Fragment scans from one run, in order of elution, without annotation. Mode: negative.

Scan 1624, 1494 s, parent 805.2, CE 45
strong (>30%): 101.0 102.7 105.7 122.2 147.6 151.5 151.7 161.8 197.1 228.4 230.5 239.3 241.9 244.7 273.6 288.3 331.6 371.3 424.3 470.3 486.2 539.4 571.5 588.4 750.7 768.2 805.2

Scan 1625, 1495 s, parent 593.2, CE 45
strong (>30%): 593.2
medium (5-30%): 106.7 123.5 128.2 142.8 155.0 159.6 164.4 175.6 194.1 236.9 360.9 447.8 466.4 547.7

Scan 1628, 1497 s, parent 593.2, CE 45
strong (>30%): 107.6 108.3 123.8 125.9 129.0 155.2 172.1 175.4 209.0 240.2 244.1 254.5 260.7 261.5 320.6 323.4 593.2
medium (5-30%): 112.8 148.0

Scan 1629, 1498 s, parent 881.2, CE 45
strong (>30%): 106.6 116.0 119.3 136.3 140.4 143.8 160.6 180.2 181.4 185.8 236.8 237.3 251.2 292.2 348.6 439.7 499.3 508.1 590.7 609.2 881.3

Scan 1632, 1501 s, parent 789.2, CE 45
strong (>30%): 789.2
medium (5-30%): 105.5 119.5 124.2 150.8 171.8 173.2 317.6 358.6 444.9 462.6 463.7 489.9 521.6 611.5

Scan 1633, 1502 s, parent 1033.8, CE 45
strong (>30%): 108.5 110.5 115.5 117.3 121.8 129.8 130.4 136.6 146.9 176.1 198.7 208.6 234.9 352.7 361.6 400.2 441.7 462.3 612.8 832.1 1033.8

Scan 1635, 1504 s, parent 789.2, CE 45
strong (>30%): 789.2
medium (5-30%): 107.3 146.4 169.4 201.2 240.1 249.3 255.7 257.7 531.1

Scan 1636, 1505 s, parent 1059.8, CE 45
strong (>30%): 104.7 105.5 145.6 150.1 260.9 324.9 350.2 422.7 445.5 715.4 851.7 892.8 1059.8

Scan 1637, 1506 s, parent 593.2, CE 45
strong (>30%): 100.1 115.2 126.9 173.1 186.7 192.1 192.9 208.2 247.5 250.2 443.5 458.1 532.3 562.9 593.2
medium (5-30%): 110.2 139.4

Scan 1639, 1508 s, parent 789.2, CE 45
strong (>30%): 789.2
medium (5-30%): 110.6 192.9 193.9 287.8 333.5 351.0 360.2 376.7 443.4 587.5 660.7 727.7 768.7

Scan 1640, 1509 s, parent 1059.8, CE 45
strong (>30%): 104.6 110.6 137.3 144.1 158.7 159.8 162.5 177.2 180.8 183.1 225.2 303.4 365.0 434.9 439.5 467.8 537.6 671.9 714.3 716.6 882.4 1059.8
medium (5-30%): 114.1 551.8

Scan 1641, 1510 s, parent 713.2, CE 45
strong (>30%): 669.2 713.2
medium (5-30%): 102.4 119.1 123.8 143.4 153.1 155.1 227.0 228.1 259.0 317.8 399.6 450.1 462.2 616.9 619.1

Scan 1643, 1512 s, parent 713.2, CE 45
strong (>30%): 713.2
medium (5-30%): 139.5 150.7 269.7 544.2 631.4 669.2 670.2

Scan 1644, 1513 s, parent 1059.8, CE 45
strong (>30%): 103.6 128.2 139.3 175.8 201.0 202.0 216.2 221.4 261.4 332.3 377.6 516.7 530.2 598.7 686.9 721.0 1059.8

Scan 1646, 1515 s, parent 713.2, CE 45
strong (>30%): 669.2 713.2
medium (5-30%): 105.8 107.7 123.1 135.1 148.3 155.2 189.3 191.3 204.6 207.1 239.8 253.9 264.0 322.2 325.5 335.8 352.5 360.8 370.5 441.0 505.2 570.4 578.0 582.5 667.0

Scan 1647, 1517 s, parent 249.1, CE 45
strong (>30%): 103.7 113.3 125.2 210.1

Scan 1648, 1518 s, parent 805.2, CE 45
strong (>30%): 100.6 106.7 167.2 184.8 191.3 193.0 204.1 204.5 212.6 239.4 242.4 307.8 403.3 413.3 513.3 749.2 805.2

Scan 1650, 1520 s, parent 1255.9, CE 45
strong (>30%): 100.7 107.9 120.9 124.8 129.8 138.3 168.9 169.5 197.0 268.6 272.7 314.9 393.2 454.8 656.1 819.1 1012.7 1036.9 1129.4

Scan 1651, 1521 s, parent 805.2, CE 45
strong (>30%): 148.2 168.0 176.4 192.8 292.0 292.1 312.2 315.3 322.2 353.2 360.4 451.8 497.8 563.3 654.2 805.2

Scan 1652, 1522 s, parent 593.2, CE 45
strong (>30%): 593.2
medium (5-30%): 114.3 138.3 138.7 144.8 170.8 199.9 201.6 213.3 311.6 324.1 348.5 382.2 456.9 531.4 537.1

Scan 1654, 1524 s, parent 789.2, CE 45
strong (>30%): 789.2
medium (5-30%): 112.3 145.8 152.6 199.5 240.3 261.7 266.9 273.2 274.8 310.7 361.5 601.3 632.2

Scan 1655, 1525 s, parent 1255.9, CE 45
strong (>30%): 101.0 112.9 119.0 148.0 154.3 157.0 158.7 167.0 179.9 202.1 229.0 237.0 237.6 293.4 300.4 314.4 348.3 389.9 509.7 633.0 1080.8 1129.4

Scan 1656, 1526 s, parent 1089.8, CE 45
strong (>30%): 107.9 109.6 109.9 150.0 167.0 168.1 197.3 290.5 356.8 380.6 441.5 510.4 566.1

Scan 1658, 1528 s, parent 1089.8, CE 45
strong (>30%): 100.0 113.0 118.1 127.0 182.4 223.1 229.0 258.0 321.6 351.9 507.0 684.0 727.4 778.2

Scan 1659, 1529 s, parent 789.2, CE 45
strong (>30%): 789.2
medium (5-30%): 103.1 108.8 142.8 167.6 168.7 190.1 242.6 273.3 282.0 425.8 584.8 622.8 698.2

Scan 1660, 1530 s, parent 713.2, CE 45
strong (>30%): 669.2 713.2
medium (5-30%): 112.3 122.1 127.6 248.3 270.8 331.5 631.9 642.8 674.1

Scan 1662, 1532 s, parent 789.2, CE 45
strong (>30%): 789.2
medium (5-30%): 102.4 106.3 111.7 120.3 161.8 163.9 226.0 233.2 249.4 274.5 291.1 354.0 362.7 408.5 510.8

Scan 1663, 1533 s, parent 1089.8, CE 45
strong (>30%): 126.4 131.9 160.3 186.2 241.0 343.0 387.8 388.1 480.2 534.8 618.7 653.6 1046.3 1081.0

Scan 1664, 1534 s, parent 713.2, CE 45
strong (>30%): 669.2 713.2
medium (5-30%): 103.0 150.7 188.9 189.0 238.8 397.4 461.2 463.0 478.0 508.0 594.6

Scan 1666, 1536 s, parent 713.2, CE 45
strong (>30%): 713.2
medium (5-30%): 120.1 129.0 137.6 161.1 162.2 176.3 181.1 199.4 204.5 207.7 237.5 280.0 357.2 467.9 471.4 515.2 522.7 554.9

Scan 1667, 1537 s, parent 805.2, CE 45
strong (>30%): 111.0 134.7 149.5 155.4 189.5 232.9 255.3 306.7 371.5 401.0 415.1 673.9 709.5 715.9 805.2

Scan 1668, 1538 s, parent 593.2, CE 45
strong (>30%): 126.1 258.0 593.2
medium (5-30%): 126.3 160.6 165.2 184.3 286.7 349.9 380.4 433.0 462.3 550.8

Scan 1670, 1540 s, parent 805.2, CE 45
strong (>30%): 111.2 115.3 138.2 141.5 166.6 197.1 198.4 267.1 365.5 496.1 543.9 595.0 698.7 711.1 795.6 805.2

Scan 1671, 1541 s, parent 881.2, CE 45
strong (>30%): 101.2 105.9 117.1 135.4 153.7 158.8 164.3 175.7 201.0 201.0 226.4 286.7 339.0 589.4 596.3 727.6 881.2

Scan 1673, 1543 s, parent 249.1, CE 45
strong (>30%): 102.7 115.6 118.2 119.5 127.7 131.3 138.3 140.0 167.4 168.0 170.9 172.1 184.7 238.7

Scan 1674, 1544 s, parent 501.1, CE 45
strong (>30%): 501.1
medium (5-30%): 130.5 135.2 152.2 166.8 222.3 304.3 315.6 477.7

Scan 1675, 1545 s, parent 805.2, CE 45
strong (>30%): 105.8 112.9 115.3 138.1 151.1 174.0 183.7 183.9 189.0 211.8 216.9 224.3 265.9 283.0 350.7 363.9 423.3 443.7 451.3 525.6 686.8 728.1 768.4 794.8 805.2

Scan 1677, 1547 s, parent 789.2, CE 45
strong (>30%): 789.2
medium (5-30%): 110.8 117.8 118.3 130.3 131.7 137.8 156.6 162.6 167.3 229.3 262.2 270.8 278.2 288.6 453.1 489.5 596.8 782.2

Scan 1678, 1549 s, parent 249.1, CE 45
strong (>30%): 103.8 107.3 108.4 131.0 174.1 224.4 249.1

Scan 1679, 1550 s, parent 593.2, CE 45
strong (>30%): 147.7 180.0 191.7 223.3 233.9 238.5 507.0 593.2
medium (5-30%): 268.8 272.0 315.7 404.9 479.8 513.1

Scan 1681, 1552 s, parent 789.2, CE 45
strong (>30%): 789.2
medium (5-30%): 104.2 111.4 123.5 124.6 134.4 139.5 145.6 152.9 154.5 312.7 343.6 343.6 485.6 521.4 570.4 724.6 750.4

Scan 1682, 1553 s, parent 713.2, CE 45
strong (>30%): 713.2
medium (5-30%): 110.6 111.4 113.2 120.2 122.3 221.1 281.8 338.9 346.0 398.1 671.2

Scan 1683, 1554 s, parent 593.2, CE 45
strong (>30%): 120.8 472.8 593.2
medium (5-30%): 105.7 114.6 124.8 132.5 212.4 230.2 263.8 308.4 493.5

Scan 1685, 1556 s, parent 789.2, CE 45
strong (>30%): 789.2
medium (5-30%): 108.7 110.5 110.8 200.2 327.2 330.7 403.6 477.6

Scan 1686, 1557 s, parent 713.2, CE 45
strong (>30%): 669.2 713.2
medium (5-30%): 112.7 116.1 169.2 185.7 187.3 189.9 200.9 290.4 291.5 326.2 363.2 383.9 567.6 595.7 601.1 601.8

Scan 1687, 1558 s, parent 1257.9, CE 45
strong (>30%): 109.4 110.8 130.9 136.1 142.8 160.3 169.2 173.5 221.1 261.6 265.6 266.7 278.9 312.3 390.0 435.1 435.4 501.5 973.2 1129.3

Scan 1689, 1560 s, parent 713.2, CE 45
strong (>30%): 669.2 713.2
medium (5-30%): 101.7 123.2 123.4 135.5 135.6 174.0 222.4 268.4 269.2 348.9 350.1 371.4 424.8 471.2 503.9 543.9 573.6 633.3 670.2 708.9

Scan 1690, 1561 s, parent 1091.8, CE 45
strong (>30%): 122.1 134.6 134.7 134.9 138.0 140.2 151.2 160.3 189.2 261.1 296.8 386.0 442.2 482.9 520.2 531.7 782.0 951.0

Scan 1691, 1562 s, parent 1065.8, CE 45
strong (>30%): 111.3 121.9 129.7 140.1 186.0 269.5 325.2 387.0 414.3

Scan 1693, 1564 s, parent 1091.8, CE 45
strong (>30%): 111.1 128.5 148.1 149.1 187.7 193.2 207.5 211.9 214.1 227.0 253.0 299.8 332.3 426.5 445.6 476.7 479.3 602.8 631.7 805.9 860.5

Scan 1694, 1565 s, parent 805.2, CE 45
strong (>30%): 101.6 106.2 119.7 142.3 147.3 172.9 236.4 263.6 368.3 480.9 625.4 764.9 805.2
medium (5-30%): 144.0

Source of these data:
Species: Hevea spruceana
Instrument: Thermo LTQ XL
Preparation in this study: Latex extracted with chloroform then methanol, with LPC 18:1-d7 internal standard. UltiMate 3000 with C18 column, LTQ Orbitrap XL, positive and negative modes. MS-DIAL processing.
Material: latex
Method: negative mode, reversed phase C18
This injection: sample source: Latex; species: H. spruceana
Dataset: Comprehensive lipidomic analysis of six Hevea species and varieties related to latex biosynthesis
